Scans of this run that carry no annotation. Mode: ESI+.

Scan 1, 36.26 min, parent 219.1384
strong (>30%): 119.086 131.086 173.133 201.128
medium (5-30%): 120.089 145.101 158.109 172.089 173.097 174.136
weak (<5%): 183.117

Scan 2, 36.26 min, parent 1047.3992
strong (>30%): 223.072 241.082 259.093 373.212 391.223
medium (5-30%): 151.087 166.050 195.077 224.075 316.191 392.226 579.150
weak (<5%): 209.092 561.140

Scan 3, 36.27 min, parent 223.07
strong (>30%): 149.023
medium (5-30%): 150.027 177.055

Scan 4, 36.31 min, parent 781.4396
strong (>30%): 223.072 241.082 259.093 373.212 391.223
medium (5-30%): 72.082 151.087 195.077 224.075 260.096 316.191 392.226
weak (<5%): 166.050 374.216

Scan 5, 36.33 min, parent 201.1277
strong (>30%): 119.086 131.086 145.101 173.096 173.133 201.128
medium (5-30%): 120.089 158.109 172.089 174.136 183.117
weak (<5%): 159.081 168.094

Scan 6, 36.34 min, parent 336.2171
strong (>30%): 149.133
medium (5-30%): 86.024 111.081 126.019 135.117 142.087 147.117 150.136 177.128 257.190
weak (<5%): 125.060 159.117 301.180

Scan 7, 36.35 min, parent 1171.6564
strong (>30%): 223.072 241.082 259.093 373.212 391.223
medium (5-30%): 151.087 195.077 316.191 374.215 392.226
weak (<5%): 166.050 224.075 260.096

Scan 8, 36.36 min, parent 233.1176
strong (>30%): 173.096 201.128
medium (5-30%): 145.101 159.081 159.117 172.089 173.133 174.099 187.112 189.128 191.107 202.131 217.123 233.118

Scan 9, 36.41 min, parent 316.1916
strong (>30%): 119.086 135.117 173.133 201.128
medium (5-30%): 131.086 145.101 173.096 174.136 184.061 202.131 298.181 316.191
weak (<5%): 116.071 172.089

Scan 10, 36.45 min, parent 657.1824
strong (>30%): 183.066 193.050 455.099 561.140 579.151
medium (5-30%): 169.050 377.066 395.077 456.101 501.119 519.130 533.143 547.124 580.154

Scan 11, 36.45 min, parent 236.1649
strong (>30%): 135.117 159.117 173.133 177.128
medium (5-30%): 85.029 86.024 93.071 107.086 136.120 149.133 201.128 218.154 219.138 236.164

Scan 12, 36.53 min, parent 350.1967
strong (>30%): 135.117
medium (5-30%): 74.097 93.071 107.086 126.019 136.120 149.133 175.112 177.128 183.117 201.128 229.123 246.149 276.160

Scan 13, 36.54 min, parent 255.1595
strong (>30%): 195.138
medium (5-30%): 69.071 95.086 109.102 135.117 137.096 139.076 149.133 151.148 163.076 167.143 191.143 193.159 196.142

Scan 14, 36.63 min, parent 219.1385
strong (>30%): 119.086 131.086 173.133 201.128
medium (5-30%): 120.089 145.101 158.109 172.089 173.097 174.136
weak (<5%): 159.117 183.117

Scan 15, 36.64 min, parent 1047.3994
strong (>30%): 223.072 241.082 259.093 373.212 391.223
medium (5-30%): 151.087 195.077 209.092 224.075 316.191 392.226 561.140 579.151
weak (<5%): 455.098

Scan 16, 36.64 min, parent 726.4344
strong (>30%): 223.072 241.082 259.093 391.223
medium (5-30%): 72.082 151.087 166.050 195.077 224.075 260.097 316.191 373.212 374.216 392.227

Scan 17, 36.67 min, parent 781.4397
strong (>30%): 223.071 241.082 259.093 373.212 391.223
medium (5-30%): 72.082 151.087 195.077 316.191 392.226
weak (<5%): 76.040 149.133 224.075 260.096

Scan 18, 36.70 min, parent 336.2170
strong (>30%): 149.133
medium (5-30%): 111.081 135.117 142.087 147.117 150.136 177.128 257.190
weak (<5%): 86.024 125.060 301.180

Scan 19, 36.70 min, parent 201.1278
strong (>30%): 119.086 131.086 145.101 172.089 173.097 173.133 201.128
medium (5-30%): 120.089 128.144 158.109 174.100 174.136 183.117
weak (<5%): 159.081

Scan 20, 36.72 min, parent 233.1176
strong (>30%): 173.096 201.128
medium (5-30%): 131.086 145.101 159.081 159.117 172.088 173.133 174.099 187.112 191.107 202.131 233.118
weak (<5%): 217.123

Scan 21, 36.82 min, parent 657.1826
strong (>30%): 169.050 183.066 193.050 455.098 501.119 519.130 561.140 579.151
medium (5-30%): 123.044 151.039 377.066 456.101 533.144 580.153

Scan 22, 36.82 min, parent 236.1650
strong (>30%): 135.117 159.117 173.133 177.128
medium (5-30%): 85.029 86.024 93.071 107.086 136.120 149.133 201.128 218.154 219.138 236.164

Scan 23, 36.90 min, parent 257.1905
strong (>30%): 202.135 257.190
medium (5-30%): 81.071 95.086 105.070 109.065 109.102 119.086 123.081 135.081 135.117 147.117 161.133 163.075

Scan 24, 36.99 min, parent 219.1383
strong (>30%): 119.086 131.086 173.133 201.128
medium (5-30%): 120.089 145.101 158.109 159.117 172.089 173.097 174.136 219.138
weak (<5%): 183.117

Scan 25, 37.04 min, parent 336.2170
strong (>30%): 149.133
medium (5-30%): 135.117 142.086 147.117 150.136 177.128 257.190
weak (<5%): 81.071 86.024 111.081

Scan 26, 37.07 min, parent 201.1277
strong (>30%): 119.086 131.086 145.101 173.097 173.133 201.128
medium (5-30%): 128.144 158.109 159.081 168.094 172.089 174.136 183.117
weak (<5%): 174.100

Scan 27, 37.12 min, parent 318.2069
strong (>30%): 149.133
medium (5-30%): 81.071 116.071 124.076 142.086 150.136
weak (<5%): 70.066 93.071 107.086 135.117 174.136

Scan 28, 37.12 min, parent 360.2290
strong (>30%): 119.086 149.133 173.133 185.092 201.128 317.223
medium (5-30%): 135.117 167.082 168.066 173.096 184.108 193.061 300.196 343.202

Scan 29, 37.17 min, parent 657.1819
strong (>30%): 169.050 183.066 193.050 455.098 561.140 579.150
medium (5-30%): 123.044 151.039 173.133 201.128 377.066 501.119 519.129 562.144

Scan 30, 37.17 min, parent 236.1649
strong (>30%): 135.117 159.117 173.133 177.128
medium (5-30%): 85.029 86.024 93.071 107.086 136.120 149.133 201.128 218.154 219.138 236.164

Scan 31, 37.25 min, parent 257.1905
strong (>30%): 202.135 257.190
medium (5-30%): 59.050 69.071 81.071 95.086 109.065 109.102 121.101 135.081 135.117 147.117 163.076 203.179

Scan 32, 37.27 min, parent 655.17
strong (>30%): 149.133 169.050 183.065 193.050 209.045 455.098
medium (5-30%): 123.044 141.055 150.136 151.039 173.133 201.128 561.140 577.134

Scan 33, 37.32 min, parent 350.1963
strong (>30%): 135.117
medium (5-30%): 74.097 93.070 126.019 136.120 147.117 149.133 159.117 177.128 187.112 200.056 201.128 229.123 276.160

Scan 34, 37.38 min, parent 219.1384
strong (>30%): 119.086 131.086 173.133 201.128
medium (5-30%): 145.101 158.109 159.117 172.089 173.096 174.136 219.138
weak (<5%): 120.089 183.117

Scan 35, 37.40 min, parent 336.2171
strong (>30%): 149.133
medium (5-30%): 135.117 142.086 147.117 150.136 177.128 257.190
weak (<5%): 86.024 111.081 125.060

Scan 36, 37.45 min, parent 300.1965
strong (>30%): 269.045
medium (5-30%): 135.117 168.066

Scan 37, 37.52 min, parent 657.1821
strong (>30%): 169.050 183.065 193.050 377.066 455.097 501.119 519.129 561.140 579.149
medium (5-30%): 123.044 141.055 151.039 201.128 456.101

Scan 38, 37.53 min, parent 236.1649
strong (>30%): 135.117 159.117 173.133 177.128
medium (5-30%): 85.029 86.024 93.071 107.086 136.120 149.133 201.128 218.154 219.138
weak (<5%): 174.136

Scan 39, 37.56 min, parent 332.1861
strong (>30%): 135.117
medium (5-30%): 91.055 93.071 107.086 136.120 149.133 154.050 166.050 186.076 200.056 268.170
weak (<5%): 79.055 150.055 314.175

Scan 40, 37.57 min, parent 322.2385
strong (>30%): 104.107 135.117 149.133 304.227
medium (5-30%): 86.097 128.107 130.086 154.086 159.117 175.148 177.128 219.138 305.231 322.238

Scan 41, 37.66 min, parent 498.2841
strong (>30%): 88.040 155.011 313.274
medium (5-30%): 60.045 81.071 95.086 106.050 119.086 149.133 173.021 173.133 201.128 314.277 326.269

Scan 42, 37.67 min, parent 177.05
strong (>30%): 149.023
medium (5-30%): 59.050 128.951 135.946 150.027

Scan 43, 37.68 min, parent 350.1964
strong (>30%): 126.019 135.117 149.133 200.056
medium (5-30%): 74.097 93.071 107.086 147.117 159.117 175.112 177.128 201.128 229.123 276.160

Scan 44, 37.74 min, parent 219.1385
strong (>30%): 119.086 131.086 173.133 201.128
medium (5-30%): 145.101 158.109 159.117 172.088 173.096 174.136 219.138
weak (<5%): 120.089 183.117

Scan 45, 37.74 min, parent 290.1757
strong (>30%): 140.034 149.133
medium (5-30%): 135.117 231.138 258.149 290.175
weak (<5%): 141.038 230.154

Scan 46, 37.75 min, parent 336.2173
strong (>30%): 149.133
medium (5-30%): 86.024 135.117 142.086 147.117 150.136 177.128 257.190
weak (<5%): 111.081 125.060

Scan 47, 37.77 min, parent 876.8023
strong (>30%): 67.055 69.071 81.071 83.086 95.086 109.102 121.102 135.117 149.133 173.133 184.074 201.128 265.253 577.520

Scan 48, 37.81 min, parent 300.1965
strong (>30%): 135.117 269.045
medium (5-30%): 166.086 168.066 272.201 282.185 300.196
weak (<5%): 136.076 150.055

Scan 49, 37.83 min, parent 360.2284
strong (>30%): 149.133 185.092 201.128 317.223
medium (5-30%): 119.086 135.117 167.082 168.066 173.133 184.108 193.061 300.196 318.226 343.202

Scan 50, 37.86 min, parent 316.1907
strong (>30%): 119.086 173.133 201.128
medium (5-30%): 131.086 135.117 145.101 173.096 174.136 185.092 202.131
weak (<5%): 116.071 172.088

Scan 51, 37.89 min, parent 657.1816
strong (>30%): 169.050 183.065 193.050 377.066 501.119 519.129 561.140 579.150
medium (5-30%): 123.044 455.095 461.087 487.103 502.122 597.162

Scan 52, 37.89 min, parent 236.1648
strong (>30%): 135.117 159.117 173.133 177.128
medium (5-30%): 85.029 86.024 93.070 107.086 136.120 149.133 201.128 218.154 219.138
weak (<5%): 174.136

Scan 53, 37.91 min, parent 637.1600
strong (>30%): 209.045 377.066 455.098
medium (5-30%): 169.050 173.133 183.065 193.050 195.029 201.128 210.048 405.061 456.102 527.098
weak (<5%): 378.069

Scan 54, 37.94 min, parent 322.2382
strong (>30%): 104.108 135.117 149.133 304.227
medium (5-30%): 86.097 128.107 130.087 154.086 159.117 175.148 177.128 219.138 305.231 322.238

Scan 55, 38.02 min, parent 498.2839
strong (>30%): 88.040 313.274
medium (5-30%): 81.071 95.086 98.985 106.050 119.086 125.108 149.133 155.011 173.133 201.128 314.278 326.269

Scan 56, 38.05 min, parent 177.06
strong (>30%): 149.024
medium (5-30%): 59.050 128.951 135.946 150.027

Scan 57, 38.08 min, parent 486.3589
strong (>30%): 116.071 119.086 149.133 157.101 173.096 173.133 175.112 201.128 426.359
medium (5-30%): 69.071 81.071 95.086 107.086 131.086

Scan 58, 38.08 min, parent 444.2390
strong (>30%): 149.133 177.128
medium (5-30%): 81.071 93.071 119.086 135.117 150.136 173.133 201.128 204.102 232.097 250.108 268.118 359.028

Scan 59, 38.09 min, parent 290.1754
strong (>30%): 140.034 149.133
medium (5-30%): 135.117 231.138 258.149 290.175
weak (<5%): 141.038 230.154

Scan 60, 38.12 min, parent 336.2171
strong (>30%): 149.133
medium (5-30%): 72.082 86.024 135.117 142.086 147.117 150.136 159.117 177.128 257.190 290.212
weak (<5%): 111.081 118.087 173.133

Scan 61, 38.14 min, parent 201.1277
strong (>30%): 119.086 131.086 145.101 172.088 173.096 173.133 201.128
medium (5-30%): 120.089 128.144 158.109 168.094 174.100 174.136 183.117

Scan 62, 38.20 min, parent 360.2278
strong (>30%): 135.117 149.133 173.133 185.092 201.128 317.223
medium (5-30%): 119.086 167.082 168.066 184.108 193.061 282.186 300.196 343.202

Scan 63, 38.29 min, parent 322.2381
strong (>30%): 104.108 135.117 149.133 177.128 304.227
medium (5-30%): 86.097 128.107 130.087 159.117 173.133 175.148 219.138 305.231 322.238

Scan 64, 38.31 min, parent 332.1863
strong (>30%): 135.117
medium (5-30%): 91.055 93.070 107.086 116.071 136.120 149.133 154.050 173.133 175.112 186.076 200.056 268.170 332.186

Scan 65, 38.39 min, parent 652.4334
strong (>30%): 135.117 186.076 318.206
medium (5-30%): 168.066 184.097 300.196 319.210
weak (<5%): 283.169 301.180

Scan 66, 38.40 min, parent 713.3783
strong (>30%): 196.058 396.179
medium (5-30%): 173.133 397.182
weak (<5%): 135.117 201.128 223.110 318.206

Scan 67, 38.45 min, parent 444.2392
strong (>30%): 149.133 177.128
medium (5-30%): 81.071 93.071 135.117 150.136 223.097 248.092 250.108 268.118 426.229
weak (<5%): 107.086 201.128 222.113

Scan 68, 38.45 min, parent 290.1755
strong (>30%): 140.034 149.133
medium (5-30%): 114.055 135.117 230.154 231.138 258.149 290.176
weak (<5%): 81.071 141.038 150.136

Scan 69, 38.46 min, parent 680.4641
strong (>30%): 135.117 318.207
medium (5-30%): 184.097 186.076 300.196 319.210
weak (<5%): 168.066 283.170 301.180

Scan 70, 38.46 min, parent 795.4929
strong (>30%): 337.273
medium (5-30%): 184.074 338.277
weak (<5%): 81.071 95.086

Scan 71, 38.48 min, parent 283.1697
strong (>30%): 265.159 283.170
medium (5-30%): 69.071 81.071 95.086 109.102 136.076 183.117 211.112 213.128 227.180 237.164 255.175 266.162

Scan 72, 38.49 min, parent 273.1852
strong (>30%): 273.185
medium (5-30%): 95.086 97.065 135.117 147.117 149.133 245.190 255.175
weak (<5%): 69.071 81.071 109.102 123.117 125.060 227.180

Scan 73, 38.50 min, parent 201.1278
strong (>30%): 119.086 131.086 145.101 172.089 173.096 173.133 201.128
medium (5-30%): 128.144 158.109 168.094 174.100 174.136 183.117
weak (<5%): 186.104

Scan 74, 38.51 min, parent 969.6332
strong (>30%): 318.207
medium (5-30%): 135.117 184.097 186.076 300.196 319.210

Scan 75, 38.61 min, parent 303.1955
strong (>30%): 99.081 127.076 135.117 149.133 303.196
medium (5-30%): 69.071 81.071 93.071 111.117 136.121 150.136 154.086 257.190 285.185

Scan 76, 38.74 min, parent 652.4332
strong (>30%): 135.117 318.207
medium (5-30%): 168.066 184.097 186.076 283.169 300.196 319.210

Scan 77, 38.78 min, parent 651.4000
strong (>30%): 135.117 318.206
medium (5-30%): 168.066 184.097 186.076 283.169 300.196

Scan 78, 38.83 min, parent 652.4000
strong (>30%): 135.117 186.076 318.207
medium (5-30%): 168.066 184.097 283.170 300.196 319.210
weak (<5%): 142.087

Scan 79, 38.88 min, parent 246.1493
strong (>30%): 201.128 229.123 246.149
medium (5-30%): 124.087 141.070 159.117 173.133 183.117 202.131
weak (<5%): 109.102 173.097 187.112 211.112 230.126

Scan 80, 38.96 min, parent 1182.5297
strong (>30%): 561.139 579.150 589.135
medium (5-30%): 169.050 183.065 193.050 377.066 455.098 501.119 511.103 543.129 562.143 621.160 639.171

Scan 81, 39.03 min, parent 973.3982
strong (>30%): 135.117 318.207 561.140 579.150 589.135 639.172
medium (5-30%): 183.065 184.097 186.076 193.050 300.196 455.098 501.119 562.143

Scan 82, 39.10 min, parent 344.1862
strong (>30%): 119.086 173.133 201.128
medium (5-30%): 131.086 135.117 145.101 172.089 173.096 174.136 202.131
weak (<5%): 149.133 183.117

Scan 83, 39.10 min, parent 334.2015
strong (>30%): 135.117 229.123
medium (5-30%): 93.070 107.086 136.120 147.117 149.133 177.128 183.117 186.076 201.128 246.149 247.133 318.206

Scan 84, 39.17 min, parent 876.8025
strong (>30%): 69.071 81.071 83.086 95.086 107.086 109.102 121.102 134.045 135.117 173.096 175.112 184.074 377.320 577.519

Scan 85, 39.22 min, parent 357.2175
strong (>30%): 119.086 128.071 173.133 175.112 201.128 203.143
medium (5-30%): 131.086 155.082 161.096 174.136 175.148 185.133 202.131 330.207

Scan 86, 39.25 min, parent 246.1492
strong (>30%): 201.128 229.123 246.149
medium (5-30%): 95.086 111.045 124.087 141.070 159.117 173.133 177.055 183.117 191.071 202.131
weak (<5%): 230.126

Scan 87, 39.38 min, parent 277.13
strong (>30%): 157.050
medium (5-30%): 115.039 129.019 133.050
weak (<5%): 105.019 135.117 149.133 158.053

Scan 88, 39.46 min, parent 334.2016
strong (>30%): 135.117 149.133
medium (5-30%): 81.071 93.071 107.086 136.120 177.128 184.097 186.076 201.128 229.123 247.133 300.196 318.207

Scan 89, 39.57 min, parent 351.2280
strong (>30%): 135.117 149.133 158.037 229.123
medium (5-30%): 81.071 93.071 107.086 136.120 176.048 177.128 201.128 246.149 247.133 316.191

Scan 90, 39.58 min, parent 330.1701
strong (>30%): 91.055 135.117
medium (5-30%): 67.055 81.071 93.071 95.086 107.086 133.101 149.024 164.034 198.040 277.216 294.149 312.160

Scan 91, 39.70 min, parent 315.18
strong (>30%): 119.086 135.117 173.133 201.128
medium (5-30%): 91.055 93.070 107.086 131.086 136.120 145.101 149.060 149.133 166.050 173.096

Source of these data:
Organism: Aspergillus aculeatus
MS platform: Q Exactive
Data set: FAC-MS A terreus
